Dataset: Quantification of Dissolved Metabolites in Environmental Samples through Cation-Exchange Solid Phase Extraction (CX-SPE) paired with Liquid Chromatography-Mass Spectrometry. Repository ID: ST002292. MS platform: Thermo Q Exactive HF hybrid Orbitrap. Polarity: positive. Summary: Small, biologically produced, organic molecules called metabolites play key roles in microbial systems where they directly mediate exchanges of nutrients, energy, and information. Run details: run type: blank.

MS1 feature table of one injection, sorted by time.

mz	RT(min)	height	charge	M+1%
125.090	3.08	6.0e4	-	-
474.144	3.08	2.7e4	-	-
198.185	3.08	2.6e4	-	-
398.265	3.08	2.1e4	-	-
410.374	3.08	2.1e4	-	-
504.124	3.08	1.8e4	-	-
179.126	3.08	1.7e4	-	-
101.079	3.08	1.6e4	-	-
252.138	3.09	2.9e4	-	-
121.076	3.09	2.1e4	-	-
105.074	3.09	1.9e4	-	-
358.234	3.09	1.6e4	-	-
127.050	3.11	1.8e4	-	-
216.066	3.12	2.1e4	-	-
131.075	3.14	5.0e4	-	-
80.948	3.14	4.8e4	-	-
251.223	3.14	1.9e4	-	-
370.186	3.14	1.7e4	-	-
148.097	3.15	2.7e4	-	-
141.066	3.15	2.4e4	-	-
540.535	3.15	2.4e4	-	-
406.057	3.15	2.0e4	-	-
110.080	3.15	1.9e4	-	-
708.511	3.15	1.9e4	-	-
111.081	3.17	1.7e4	-	-
316.175	3.18	2.1e4	-	-
536.165	3.18	1.9e4	-	-
340.122	3.18	1.8e4	-	-
354.336	3.18	1.7e4	-	-
226.053	3.18	1.7e4	-	-
209.013	3.18	1.6e4	-	-
180.113	3.18	1.4e4	-	-
82.946	3.20	2.0e4	-	-
134.097	3.22	1.7e4	-	-
108.069	3.23	1.6e4	-	-
329.170	3.23	1.5e4	-	-
245.096	3.23	1.4e4	-	-
506.039	3.25	2.4e4	-	-
149.060	3.26	1.8e4	-	-
302.138	3.26	1.7e4	-	-
493.327	3.26	1.7e4	-	-
158.081	3.28	2.3e4	-	-
281.150	3.28	2.1e4	-	-
227.183	3.28	2.0e4	-	-
141.102	3.28	2.0e4	-	-
108.056	3.28	1.9e4	-	-
277.155	3.28	1.9e4	-	-
152.107	3.28	1.6e4	-	-
297.049	3.29	3.8e4	-	-
153.102	3.29	2.8e4	-	-
383.134	3.29	2.6e4	-	-
108.081	3.29	2.4e4	-	-
140.034	3.29	2.4e4	-	-
174.113	3.29	2.2e4	-	-
255.207	3.29	1.8e4	-	-
94.053	3.29	1.8e4	-	-
288.144	3.29	1.8e4	-	-
167.154	3.29	1.7e4	-	-
86.097	3.29	1.6e4	-	-
190.097	3.29	1.5e4	-	-
156.066	3.31	2.7e4	-	-
113.060	3.31	2.4e4	-	-
391.190	3.31	2.2e4	-	-
141.139	3.31	2.2e4	-	-
344.228	3.31	1.9e4	-	-
218.211	3.31	1.8e4	-	-
406.204	3.31	1.8e4	-	-
121.076	3.31	1.7e4	-	-
164.118	3.31	1.7e4	-	-
289.176	3.31	1.6e4	-	-
392.192	3.31	1.5e4	-	-
256.264	3.31	1.5e4	-	-
131.082	3.33	2.1e4	-	-
209.129	3.33	1.6e4	-	-
114.066	3.34	2.1e4	-	-
399.347	3.34	1.9e4	-	-
141.114	3.34	1.7e4	-	-
319.055	3.34	1.7e4	-	-
240.123	3.34	1.6e4	-	-
198.149	3.36	2.7e4	-	-
91.042	3.36	1.9e4	-	-
179.126	3.36	1.6e4	-	-
126.077	3.37	2.6e4	-	-
207.124	3.39	2.3e4	-	-
314.180	3.40	2.4e4	-	-
299.160	3.40	2.1e4	-	-
185.129	3.40	2.0e4	-	-
210.185	3.40	2.0e4	-	-
280.170	3.40	1.4e4	-	-
209.013	3.42	1.9e4	-	-
308.197	3.42	1.9e4	-	-
370.234	3.42	1.8e4	-	-
113.084	3.42	1.7e4	-	-
152.118	3.42	1.6e4	-	-
436.343	3.44	2.4e4	-	-
154.086	3.44	2.2e4	-	-
245.079	3.44	1.8e4	-	-
163.123	3.44	1.5e4	-	-
136.971	3.45	1.8e4	-	-
211.169	3.47	1.9e4	-	-
227.183	3.47	1.8e4	-	-
232.061	3.47	1.5e4	-	-
255.112	3.48	5.1e4	-	-
179.064	3.48	2.3e4	-	-
422.203	3.48	2.2e4	-	-
177.113	3.48	2.1e4	-	-
218.211	3.48	2.0e4	-	-
178.986	3.48	2.0e4	-	-
251.985	3.48	1.6e4	-	-
708.512	3.50	2.1e4	-	-
421.233	3.50	1.9e4	-	-
381.109	3.50	1.6e4	-	-
406.057	3.51	2.4e4	-	-
500.922	3.51	2.1e4	-	-
620.943	3.51	1.9e4	-	-
245.150	3.51	1.8e4	-	-
388.254	3.51	1.7e4	-	-
467.147	3.53	3.0e4	-	-
191.018	3.53	2.2e4	-	-
61.062	3.53	2.0e4	-	-
300.202	3.53	2.0e4	-	-
194.129	3.53	1.8e4	-	-
88.022	3.55	1.7e4	-	-
198.112	3.55	1.4e4	-	-
120.056	3.56	7.0e4	-	-
216.095	3.56	2.4e4	-	-
391.190	3.56	1.8e4	-	-
319.055	3.56	1.8e4	-	-
355.102	3.58	2.8e4	-	-
461.139	3.58	2.7e4	-	-
161.096	3.58	2.3e4	-	-
406.204	3.58	2.0e4	-	-
220.169	3.58	1.7e4	-	-
144.927	3.59	2.7e4	-	-
227.324	3.59	1.7e4	-	-
133.064	3.61	4.6e4	-	-
97.084	3.61	2.9e4	-	-
416.215	3.61	1.9e4	-	-
493.327	3.61	1.7e4	-	-
466.991	3.61	1.7e4	-	-
313.996	3.62	5.2e4	-	-
170.078	3.62	2.9e4	-	-
532.439	3.62	1.9e4	-	-
105.074	3.62	1.9e4	-	-
244.118	3.62	1.9e4	-	-
164.118	3.62	1.8e4	-	-
717.127	3.62	1.6e4	-	-
126.077	3.64	3.1e4	-	-
126.086	3.64	2.9e4	-	-
164.107	3.64	2.5e4	-	-
147.055	3.67	2.6e4	-	-
340.123	3.67	2.2e4	-	-
354.336	3.67	2.1e4	-	-
422.202	3.67	2.0e4	-	-
152.070	3.67	2.0e4	-	-
261.160	3.67	1.7e4	-	-
234.185	3.69	1.7e4	-	-
141.066	3.69	1.7e4	-	-
281.150	3.70	2.4e4	-	-
663.453	3.70	2.3e4	-	-
173.071	3.70	2.2e4	-	-
108.056	3.70	2.0e4	-	-
370.186	3.70	1.6e4	-	-
89.080	3.70	1.3e4	-	-
106.065	3.72	3.1e4	-	-
113.060	3.72	2.3e4	-	-
207.124	3.72	2.1e4	-	-
82.053	3.72	2.0e4	-	-
177.113	3.72	1.8e4	-	-
255.207	3.72	1.5e4	-	-
107.061	3.73	6.0e4	-	-
197.983	3.73	3.2e4	-	-
144.081	3.73	3.0e4	-	-
134.097	3.73	2.7e4	-	-
174.106	3.73	2.4e4	-	-
135.067	3.73	1.8e4	-	-
94.053	3.73	1.7e4	-	-
137.082	3.73	1.7e4	-	-
124.112	3.73	1.6e4	-	-
96.056	3.75	6.7e4	-	-
126.055	3.75	2.4e4	-	-
105.070	3.75	2.0e4	-	-
110.080	3.75	2.0e4	-	-
192.175	3.75	1.7e4	-	-
100.051	3.75	1.6e4	-	-
401.207	3.75	1.6e4	-	-
485.064	3.77	3.8e4	-	-
213.160	3.77	3.3e4	-	-
179.064	3.77	2.4e4	-	-
140.107	3.77	2.3e4	-	-
410.183	3.77	2.1e4	-	-
319.055	3.77	1.8e4	-	-
209.128	3.77	1.8e4	-	-
209.013	3.77	1.7e4	-	-
136.112	3.77	1.4e4	-	-
273.976	3.78	3.8e4	-	-
194.129	3.78	1.8e4	-	-
152.118	3.78	1.6e4	-	-
103.956	3.78	1.6e4	-	-
346.118	3.80	3.5e4	-	-
536.165	3.80	2.7e4	-	-
163.123	3.80	1.9e4	-	-
289.176	3.80	1.9e4	-	-
121.076	3.80	1.8e4	-	-
318.300	3.80	1.7e4	-	-
111.044	3.80	1.4e4	-	-
304.176	3.80	1.4e4	-	-
215.955	3.81	2.2e4	-	-
97.051	3.81	2.0e4	-	-
67.030	3.81	1.9e4	-	-
299.160	3.81	1.9e4	-	-
167.154	3.81	1.8e4	-	-
180.109	3.81	1.7e4	-	-
314.179	3.83	2.0e4	-	-
294.134	3.83	1.9e4	-	-
153.066	3.84	1.9e4	-	-
145.097	3.86	3.3e4	-	-
79.042	3.86	3.1e4	-	-
86.097	3.86	1.9e4	-	-
141.113	3.86	1.9e4	-	-
191.129	3.86	1.6e4	-	-
128.071	3.88	3.9e4	-	-
493.327	3.88	1.9e4	-	-
214.180	3.88	1.8e4	-	-
61.068	3.88	1.6e4	-	-
95.050	3.89	2.0e4	-	-
88.022	3.89	1.8e4	-	-
165.139	3.89	1.6e4	-	-
102.055	3.91	4.9e4	-	-
99.068	3.91	3.1e4	-	-
82.066	3.91	2.4e4	-	-
91.042	3.91	2.2e4	-	-
256.264	3.91	1.8e4	-	-
230.118	3.91	1.7e4	-	-
424.104	3.92	3.5e4	-	-
84.045	3.92	3.0e4	-	-
173.092	3.92	2.3e4	-	-
153.077	3.92	2.1e4	-	-
399.347	3.92	1.8e4	-	-
101.079	3.92	1.7e4	-	-
182.118	3.92	1.6e4	-	-
245.079	3.92	1.6e4	-	-
247.166	3.94	2.3e4	-	-
227.322	3.94	1.9e4	-	-
111.044	3.95	2.3e4	-	-
109.102	3.95	2.2e4	-	-
261.160	3.95	1.8e4	-	-
503.124	3.97	6.0e4	-	-
366.051	3.97	2.8e4	-	-
357.967	3.97	2.3e4	-	-
430.019	3.97	2.2e4	-	-
258.279	3.97	1.8e4	-	-
371.327	3.97	1.7e4	-	-
316.175	3.97	1.5e4	-	-
663.453	3.98	2.3e4	-	-
151.032	3.98	2.2e4	-	-
226.053	3.98	2.1e4	-	-
315.301	4.00	4.2e4	-	-
244.264	4.00	2.7e4	-	-
398.265	4.00	2.0e4	-	-
242.284	4.00	1.9e4	-	-
443.032	4.00	1.9e4	-	-
280.170	4.00	1.7e4	-	-
198.112	4.00	1.7e4	-	-
168.102	4.00	1.4e4	-	-
258.170	4.00	1.4e4	-	-
164.038	4.02	5.7e4	-	-
93.034	4.02	2.6e4	-	-
82.945	4.02	2.3e4	-	-
103.956	4.02	1.9e4	-	-
358.234	4.02	1.7e4	-	-
281.150	4.02	1.6e4	-	-
421.233	4.03	1.9e4	-	-
337.184	4.03	1.8e4	-	-
251.055	4.05	3.0e4	-	-
358.162	4.05	2.6e4	-	-
178.986	4.05	2.3e4	-	-
439.211	4.05	1.8e4	-	-
82.053	4.05	1.8e4	-	-
96.058	4.06	2.6e4	-	-
308.197	4.06	1.9e4	-	-
216.067	4.06	1.6e4	-	-
161.005	4.08	2.6e4	-	-
126.077	4.08	2.2e4	-	-
141.066	4.08	2.0e4	-	-
115.095	4.09	2.1e4	-	-
246.134	4.09	2.0e4	-	-
344.228	4.09	2.0e4	-	-
202.108	4.09	1.8e4	-	-
434.039	4.09	1.6e4	-	-
289.176	4.09	1.6e4	-	-
275.277	4.11	3.8e4	-	-
164.107	4.11	2.1e4	-	-
406.204	4.11	2.0e4	-	-
209.013	4.11	1.7e4	-	-
232.062	4.11	1.6e4	-	-
216.124	4.11	1.4e4	-	-
175.098	4.13	2.8e4	-	-
550.709	4.13	2.5e4	-	-
506.039	4.13	2.4e4	-	-
182.118	4.13	2.3e4	-	-
410.183	4.13	1.9e4	-	-
190.097	4.13	1.7e4	-	-
234.185	4.13	1.7e4	-	-
193.002	4.14	3.5e4	-	-
172.097	4.14	3.0e4	-	-
366.211	4.14	2.6e4	-	-
410.374	4.14	2.6e4	-	-
540.535	4.14	2.3e4	-	-
443.032	4.14	2.2e4	-	-
416.021	4.14	2.2e4	-	-
194.129	4.14	2.2e4	-	-
136.971	4.14	2.2e4	-	-
141.113	4.14	2.1e4	-	-
385.197	4.14	1.8e4	-	-
391.190	4.16	1.9e4	-	-
180.113	4.16	1.8e4	-	-
370.186	4.16	1.5e4	-	-
97.065	4.17	2.9e4	-	-
215.103	4.17	2.3e4	-	-
209.128	4.17	1.8e4	-	-
228.215	4.17	1.7e4	-	-
174.112	4.17	1.2e4	-	-
369.101	4.19	2.3e4	-	-
153.077	4.19	2.1e4	-	-
138.969	4.19	1.8e4	-	-
151.012	4.19	1.5e4	-	-
146.081	4.20	5.0e4	-	-
226.108	4.20	2.7e4	-	-
150.091	4.20	2.3e4	-	-
299.160	4.20	2.3e4	-	-
383.134	4.20	2.2e4	-	-
268.155	4.20	2.2e4	-	-
158.118	4.20	2.1e4	-	-
189.020	4.20	1.9e4	-	-
205.097	4.20	1.8e4	-	-
185.129	4.20	1.6e4	-	-
186.222	4.22	4.1e4	-	-
357.967	4.22	2.2e4	-	-
198.112	4.22	2.1e4	-	-
370.233	4.22	2.0e4	-	-
91.042	4.22	2.0e4	-	-
297.192	4.22	1.9e4	-	-
227.183	4.22	1.9e4	-	-
358.234	4.22	1.9e4	-	-
251.223	4.22	1.8e4	-	-
397.398	4.22	1.8e4	-	-
371.327	4.22	1.7e4	-	-
695.146	4.22	1.5e4	-	-
67.030	4.24	1.8e4	-	-
163.123	4.24	1.6e4	-	-
304.175	4.24	1.6e4	-	-
288.144	4.25	2.0e4	-	-
132.056	4.25	1.7e4	-	-
416.215	4.25	1.7e4	-	-
252.940	4.28	2.3e4	-	-
316.175	4.28	2.2e4	-	-
314.180	4.28	1.9e4	-	-
105.074	4.28	1.9e4	-	-
242.284	4.28	1.7e4	-	-
396.109	4.28	1.7e4	-	-
127.050	4.28	1.6e4	-	-
401.207	4.28	1.6e4	-	-
164.118	4.28	1.5e4	-	-
141.102	4.28	1.3e4	-	-
282.030	4.30	6.5e4	-	-
445.667	4.30	3.1e4	-	-
412.992	4.30	2.2e4	-	-
164.136	4.30	2.2e4	-	-
464.993	4.30	2.0e4	-	-
423.120	4.30	2.0e4	-	-
202.108	4.30	1.9e4	-	-
226.053	4.30	1.9e4	-	-
167.118	4.30	1.8e4	-	-
532.439	4.30	1.6e4	-	-
101.079	4.30	1.6e4	-	-
98.084	4.31	2.8e4	-	-
126.077	4.31	2.6e4	-	-
319.055	4.31	1.8e4	-	-
246.134	4.31	1.6e4	-	-
281.150	4.31	1.6e4	-	-
232.062	4.31	1.3e4	-	-
416.021	4.33	2.8e4	-	-
318.300	4.33	2.1e4	-	-
135.102	4.33	1.4e4	-	-
663.453	4.34	2.7e4	-	-
210.185	4.34	1.9e4	-	-
245.079	4.34	1.8e4	-	-
111.081	4.34	1.6e4	-	-
294.134	4.34	1.6e4	-	-
449.338	4.36	4.8e4	-	-
461.139	4.36	2.8e4	-	-
134.097	4.36	2.2e4	-	-
167.154	4.36	2.0e4	-	-
207.124	4.36	2.0e4	-	-
381.109	4.36	1.9e4	-	-
218.211	4.36	1.8e4	-	-
180.113	4.36	1.7e4	-	-
335.159	4.36	1.7e4	-	-
137.082	4.38	1.6e4	-	-
